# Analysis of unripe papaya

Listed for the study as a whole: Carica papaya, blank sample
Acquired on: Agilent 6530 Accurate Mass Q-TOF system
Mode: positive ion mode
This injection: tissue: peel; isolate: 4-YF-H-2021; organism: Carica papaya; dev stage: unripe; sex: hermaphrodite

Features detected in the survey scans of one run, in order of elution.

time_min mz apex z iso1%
31.95 163.129 2.0e3 - -
31.95 335.278 1.2e3 - -
31.96 660.489 1.3e3 - -
31.97 182.964 1.3e3 - -
31.97 512.414 2.9e3 1 26
31.97 274.273 1.2e3 - -
31.97 218.210 1.1e3 - -
32.00 158.966 1.1e3 - -
32.00 291.252 1.2e3 - -
32.01 163.127 1.6e3 - -
32.01 408.311 1.3e3 - -
32.02 427.376 1.3e3 - -
32.03 185.096 1.9e3 - -
32.03 259.189 2.8e3 - -
32.05 193.145 1.2e3 - -
32.06 228.195 1.9e3 - -
32.07 102.089 1.3e3 - -
32.07 924.015 2.0e3 - -
32.09 408.309 1.2e3 - -
32.10 182.963 1.5e3 - -
32.11 389.112 1.2e3 - -
32.11 360.184 1.2e3 - -
32.12 163.128 1.8e3 - -
32.12 297.082 1.5e3 - -
32.12 365.136 2.8e3 - -
32.13 274.272 1.4e3 - -
32.13 305.269 1.2e3 - -
32.14 185.097 1.8e3 - -
32.14 444.387 1.7e3 - -
32.14 360.180 1.8e3 - -
32.15 335.273 1.1e3 - -
32.16 185.095 2.0e3 - -
32.16 291.252 1.1e3 - -
32.17 247.226 1.2e3 - -
32.18 572.434 2.1e3 - -
32.20 748.037 1.2e3 - -
32.21 163.133 1.6e3 - -
32.21 408.308 1.5e3 - -
32.25 158.153 1.3e3 - -
32.28 182.964 1.4e3 - -
32.29 228.199 1.9e3 - -
32.29 185.099 1.6e3 - -
32.29 440.357 2.6e3 - -
32.29 327.382 1.3e3 - -
32.30 528.410 2.3e3 - -
32.31 261.241 1.6e3 - -
32.33 361.221 2.3e3 - -
32.34 383.204 1.7e3 - -
32.34 308.281 1.2e3 - -
32.34 469.391 1.1e3 - -
32.34 361.224 2.5e3 - -
32.35 326.377 1.8e3 - -
32.35 427.376 1.3e3 - -
32.36 694.140 1.5e3 - -
32.37 274.272 1.8e3 - -
32.39 163.131 1.5e3 - -
32.41 291.254 1.1e3 - -
32.41 218.211 1.3e3 - -
32.42 163.131 1.5e3 - -
32.44 678.478 1.2e3 - -
32.46 158.153 1.3e3 - -
32.48 308.278 1.4e3 - -
32.50 185.100 1.5e3 - -
32.50 634.451 1.6e3 - -
32.50 616.460 1.5e3 - -
32.51 102.086 1.2e3 - -
32.51 261.240 1.4e3 - -
32.52 616.466 1.2e3 - -
32.53 163.130 1.6e3 - -
32.55 185.094 1.8e3 - -
32.55 427.378 1.3e3 - -
32.55 380.337 1.2e3 - -
32.57 556.446 1.3e3 - -
32.58 230.247 2.0e3 - -
32.58 408.310 1.2e3 - -
32.58 335.280 1.2e3 - -
32.59 512.414 1.3e3 - -
32.60 430.388 2.6e3 - -
32.61 391.285 1.1e3 - -
32.62 352.305 1.8e3 - -
32.62 185.097 1.8e3 - -
32.65 590.424 1.7e3 1 38
32.66 281.164 1.4e3 - -
32.66 324.218 1.2e3 - -
32.67 284.330 1.9e3 - -
32.68 556.429 1.3e3 - -
32.68 614.478 1.2e3 - -
32.68 748.035 1.2e3 - -
32.69 150.027 2.8e3 - -
32.69 193.144 1.3e3 - -
32.70 185.094 2.0e3 - -
32.70 281.167 1.4e3 - -
32.70 291.252 1.3e3 - -
32.70 308.280 1.6e3 - -
32.70 218.210 1.3e3 - -
32.71 102.090 1.6e3 - -
32.71 660.490 1.3e3 - -
32.72 572.437 1.6e3 - -
32.73 408.309 1.3e3 - -
32.73 261.241 1.2e3 - -
